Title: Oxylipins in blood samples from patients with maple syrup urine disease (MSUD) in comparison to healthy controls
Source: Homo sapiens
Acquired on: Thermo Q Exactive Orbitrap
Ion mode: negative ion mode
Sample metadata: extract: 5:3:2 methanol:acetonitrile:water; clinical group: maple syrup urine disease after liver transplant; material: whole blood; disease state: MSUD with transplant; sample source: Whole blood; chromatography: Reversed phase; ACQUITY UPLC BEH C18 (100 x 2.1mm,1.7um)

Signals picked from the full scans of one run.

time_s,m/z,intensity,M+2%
103,222.088,3.0e5,-
103,119.034,2.8e5,-
103,143.081,2.4e5,-
103,212.104,1.8e5,-
103,216.089,1.5e5,-
103,240.099,1.2e5,-
103,181.072,1.0e5,-
103,136.893,9.8e4,-
103,173.056,8.5e4,-
103,183.897,8.4e4,-
103,220.084,7.1e4,-
103,165.041,7.0e4,-
103,126.066,6.9e4,-
103,123.038,6.9e4,-
103,164.065,6.8e4,-
103,458.161,3.1e5,-
103,129.066,2.3e5,-
103,187.062,1.9e5,-
103,190.061,9.3e4,-
104,175.062,3.9e5,-
104,152.045,3.4e5,-
104,160.051,2.5e5,-
104,150.030,2.0e5,-
104,193.072,1.9e5,-
104,173.046,1.4e5,-
104,209.104,1.3e5,-
104,182.056,1.2e5,-
104,176.046,1.0e5,-
104,198.078,1.0e5,-
104,242.115,1.0e5,-
104,170.056,9.6e4,-
104,162.077,9.6e4,-
104,142.040,9.6e4,-
104,167.045,9.5e4,-
104,135.019,9.0e4,-
104,217.073,8.6e4,-
104,274.131,8.5e4,-
104,242.105,7.8e4,-
104,265.131,7.8e4,-
104,188.856,7.4e4,-
104,232.084,7.3e4,-
104,390.988,7.2e4,-
104,140.034,6.8e4,-
104,131.035,4.0e5,-
104,247.120,1.9e5,-
104,232.998,9.2e4,-
104,231.088,8.2e4,-
104,115.029,7.2e4,-
105,228.089,8.2e4,-
105,171.027,8.9e4,-
105,256.120,7.7e4,-
105,103.013,7.7e4,-
106,248.115,8.1e4,-
106,117.045,1.0e5,-
106,190.073,1.2e5,-
106,212.094,6.9e4,-
107,145.061,6.9e4,-
107,192.928,2.7e5,-
107,144.922,9.0e4,-
107,250.120,8.3e4,-
107,164.926,4.4e5,-
107,166.923,1.4e5,-
107,136.891,9.3e4,-
107,206.082,8.8e4,-
107,139.061,7.2e4,-
108,196.885,1.8e5,-
108,506.218,1.3e5,-
108,118.965,9.0e4,-
108,156.056,8.4e4,-
108,136.931,7.8e4,-
108,150.055,7.1e4,-
108,146.960,5.5e5,-
108,133.051,3.3e5,-
108,146.922,3.3e5,-
108,202.073,1.5e5,-
108,119.060,1.2e5,-
108,244.120,1.1e5,-
109,165.055,6.0e5,-
109,229.109,1.9e5,-
109,305.154,1.4e5,-
109,172.062,1.2e5,-
109,194.923,1.1e5,-
109,261.914,1.0e5,-
109,107.037,9.8e4,-
109,121.059,8.0e4,-
109,148.918,1.4e5,-
110,193.926,3.8e5,-
110,464.207,9.6e4,-
110,149.936,4.3e5,-
110,420.181,1.2e5,-
110,323.885,9.2e4,-
110,391.104,7.2e4,-
110,210.077,3.9e5,-
110,310.051,8.8e4,-
110,376.155,6.8e4,-
111,375.120,2.0e5,-
111,489.179,1.0e5,-
112,236.093,1.4e5,-
112,153.946,6.8e4,-
112,212.979,9.9e4,-
112,268.040,7.5e4,-
112,139.907,7.4e4,-
113,168.988,1.9e5,-
113,226.018,1.4e5,-
113,532.235,7.6e4,-
113,490.187,2.6e5,-
113,385.169,2.3e5,-
113,544.198,1.1e5,-
113,377.136,1.1e5,-
113,227.093,8.6e4,-
114,310.931,7.5e4,-
114,219.125,1.3e5,-
115,238.072,5.1e5,-
115,177.033,4.3e5,-
115,399.121,1.7e5,-
115,197.081,1.6e5,-
115,367.110,1.4e5,-
115,714.292,1.2e5,-
115,172.097,6.9e4,-
115,322.887,6.8e4,-
115,504.203,3.2e5,-
115,488.171,1.1e5,-
116,201.113,3.6e5,-
116,172.990,8.8e4,-
116,443.077,7.3e4,-
116,381.107,4.8e5,-
116,231.124,1.4e5,-
116,457.091,1.1e5,-
116,181.053,1.1e5,-
116,389.136,9.6e4,-
116,315.136,9.2e4,-
116,532.197,1.2e5,-
117,400.036,1.1e5,-
117,260.049,5.1e5,-
117,332.049,4.4e5,-
117,118.926,3.0e5,-
117,316.071,2.0e5,-
117,338.066,1.9e5,-
117,351.019,1.6e5,-
117,262.046,1.5e5,-
117,427.171,1.3e5,-
117,350.021,9.8e4,-
117,300.068,7.2e4,-
117,456.179,3.7e5,-
117,322.040,2.0e5,-
117,534.213,1.8e5,-
117,332.959,1.1e5,-
117,314.105,1.1e5,-
117,238.067,7.9e4,-
117,286.052,7.7e4,-
117,322.050,7.4e4,-
117,322.020,6.7e4,-
118,175.097,5.3e5,-
118,114.933,4.5e5,-
118,490.223,3.5e5,-
118,225.113,1.7e5,-
118,330.962,1.6e5,-
118,131.035,1.1e5,-
118,648.199,9.7e4,-
118,347.164,9.1e4,-
118,498.153,7.8e4,-
118,160.934,3.0e5,-
118,158.007,1.4e5,-
118,266.024,1.3e5,-
118,310.004,1.2e5,-
118,280.040,1.1e5,-
118,426.222,6.8e4,-
118,253.043,3.5e5,-
118,134.893,3.0e5,-
118,388.020,1.8e5,-
118,519.221,1.3e5,-
118,448.176,1.1e5,-
118,399.976,1.0e5,-
118,485.167,9.8e4,-
118,484.232,8.5e4,-
118,214.048,6.8e4,-
119,527.079,2.1e5,-
119,157.015,1.8e5,-
119,648.242,1.2e5,-
119,159.938,8.5e4,-
119,336.006,8.5e4,-
119,400.973,7.3e4,-
119,165.836,7.2e4,-
119,232.101,1.4e5,-
119,163.839,8.3e4,-
119,518.218,5.5e5,-
119,248.133,4.6e5,-
119,274.112,3.9e5,-
119,317.114,2.7e5,-
119,232.994,2.3e5,-
119,143.089,7.2e4,-
119,226.927,6.8e4,-
120,172.116,5.9e5,-
120,120.011,2.0e5,-
120,446.197,1.9e5,-
120,284.094,1.8e5,-
120,273.125,1.2e5,-
120,486.191,8.0e4,-
120,690.803,1.5e5,-
120,225.059,1.4e5,-
121,233.067,8.0e4,-
121,255.114,8.9e4,-
121,499.187,4.4e5,-
121,152.034,3.9e5,-
121,228.087,1.7e5,-
121,469.208,8.5e4,-
122,650.259,1.2e5,-
122,588.224,8.3e4,-
122,332.137,7.3e4,-
122,618.188,7.1e4,-
122,359.990,9.5e4,-
122,199.108,9.1e4,-
122,602.239,8.8e4,-
122,444.181,8.4e4,-
122,167.118,7.9e4,-
122,343.003,7.3e4,-
122,712.276,1.0e5,-
122,598.265,8.3e4,-
123,227.129,5.2e5,-
123,211.108,3.7e5,-
123,135.049,2.3e5,-
123,261.073,7.4e4,-
123,617.738,4.2e5,-
123,137.023,1.9e5,-
123,450.192,1.7e5,-
123,316.038,1.3e5,-
123,313.085,1.1e5,-
124,343.140,5.5e5,-
124,352.014,4.1e5,-
124,442.984,1.7e5,-
124,430.031,1.7e5,-
124,392.034,1.6e5,-
124,454.039,1.5e5,-
124,414.003,1.5e5,-
124,144.074,1.4e5,-
124,441.987,1.3e5,-
124,389.092,9.8e4,-
124,406.070,9.7e4,-
124,134.060,5.9e5,-
124,425.219,3.2e5,-
124,357.051,3.1e5,-
124,392.022,2.9e5,-
124,424.014,2.7e5,-
124,514.186,2.4e5,-
124,696.281,1.7e5,-
124,328.059,1.5e5,-
124,611.100,1.5e5,-
124,411.992,1.4e5,-
124,354.011,1.3e5,-
124,518.091,1.2e5,-
124,612.116,1.0e5,-
124,503.194,9.5e4,-
124,692.308,9.0e4,-
124,540.117,8.6e4,-
124,441.214,7.9e4,-
124,264.967,7.3e4,-
124,428.237,7.0e4,-
124,384.025,6.9e4,-
124,558.142,4.8e5,-
124,544.129,4.3e5,-
124,207.051,2.5e5,-
124,550.146,1.9e5,-
124,528.151,1.7e5,-
124,436.191,1.5e5,-
124,592.213,1.5e5,-
124,164.071,1.5e5,-
124,150.055,1.3e5,-
124,518.135,1.2e5,-
124,114.055,9.8e4,-
124,694.264,9.1e4,-
124,115.045,9.0e4,-
124,509.539,8.7e4,-
124,710.351,8.7e4,-
125,161.045,3.6e5,-
125,506.218,2.9e5,-
125,272.089,2.3e5,-
125,560.101,2.2e5,-
125,112.050,2.0e5,-
125,516.095,1.7e5,-
125,517.094,1.5e5,-
125,580.126,1.1e5,-
125,726.136,9.5e4,-
125,434.177,8.6e4,-
125,455.167,7.4e4,-
125,498.132,1.4e5,-
125,408.180,1.3e5,-
125,571.265,9.9e4,-
125,287.612,6.7e4,-
125,177.040,1.2e5,-
125,469.209,7.1e4,-
126,454.163,3.0e5,-
126,209.079,3.0e5,-
126,125.096,2.3e5,-
126,530.148,8.0e4,-
126,690.292,3.2e5,-
126,427.234,2.2e5,-
126,498.190,2.0e5,-
126,698.298,1.3e5,-
126,562.209,8.8e4,-
126,283.118,7.7e4,-
126,330.139,7.0e4,-
126,430.166,3.3e5,-
126,570.213,9.4e4,-
126,652.275,8.2e4,-
127,273.125,1.1e5,-
127,548.229,6.1e5,-
127,175.097,4.5e5,-
127,245.139,4.4e5,-
127,419.146,8.4e4,-
127,769.251,8.2e4,-
127,297.135,4.6e5,-
127,716.309,1.0e5,-
127,333.111,9.7e4,-
128,582.758,1.1e5,-
128,600.286,1.0e5,-
128,174.055,9.7e4,-
128,528.202,4.3e5,-
128,310.051,2.6e5,-
128,457.163,8.0e4,-
128,216.124,7.5e4,-
128,215.067,7.0e4,-
128,562.244,4.7e5,-
128,326.138,3.5e5,-
128,475.195,2.0e5,-
128,610.190,1.1e5,-
128,481.182,7.8e4,-
128,129.091,7.3e4,-
128,584.228,6.8e4,-
129,181.086,1.8e5,-
129,414.190,1.7e5,-
129,764.337,1.1e5,-
129,200.092,2.3e5,-
129,517.206,3.9e5,-
129,583.273,1.9e5,-
129,538.185,1.6e5,-
129,608.310,1.3e5,-
129,225.060,1.3e5,-
130,194.045,3.7e5,-
130,593.335,2.5e5,-
130,211.046,1.5e5,-
130,591.319,1.3e5,-
130,596.249,8.7e4,-
130,576.223,8.5e4,-
130,446.197,1.8e5,-
130,269.151,1.2e5,-
130,165.040,1.2e5,-
130,165.091,8.6e4,-
130,241.144,7.9e4,-
131,135.043,9.9e4,-
131,245.067,8.3e4,-
131,330.139,7.5e4,-
131,238.077,5.9e5,-
131,608.249,4.8e5,-
131,173.117,2.5e5,-
131,720.303,2.1e5,-
131,156.102,2.0e5,-
131,624.243,1.9e5,-
131,319.170,1.9e5,-
131,234.077,1.5e5,-
131,190.087,1.2e5,-
131,627.262,1.0e5,-
131,670.265,9.9e4,-
131,718.323,9.6e4,-
131,541.266,4.5e5,-
131,560.228,2.7e5,-
131,453.213,2.6e5,-
131,546.213,2.5e5,-
131,632.248,2.3e5,-
131,423.203,2.2e5,-
131,602.194,7.9e4,-
131,417.131,7.4e4,-
132,381.107,2.1e5,-
132,273.108,2.0e5,-
132,593.131,1.7e5,-
132,500.208,3.1e5,-
132,426.163,2.1e5,-
132,399.118,9.1e4,-
132,275.107,7.7e4,-
132,267.124,7.5e4,-
132,157.086,5.8e5,-
132,626.259,3.2e5,-
132,588.259,2.9e5,-
132,329.115,2.3e5,-
132,634.264,1.7e5,-
132,670.322,1.7e5,-
132,377.136,1.6e5,-
132,578.238,1.5e5,-
132,138.018,1.4e5,-
132,472.176,1.1e5,-
132,443.184,8.2e4,-
132,561.232,7.6e4,-
132,486.192,7.5e4,-
133,448.659,1.1e5,-
133,536.210,1.1e5,-
133,275.150,8.8e4,-
133,630.271,3.8e5,-
133,335.650,2.6e5,-
133,387.185,2.2e5,-
133,502.224,7.6e4,-
133,139.112,7.2e4,-
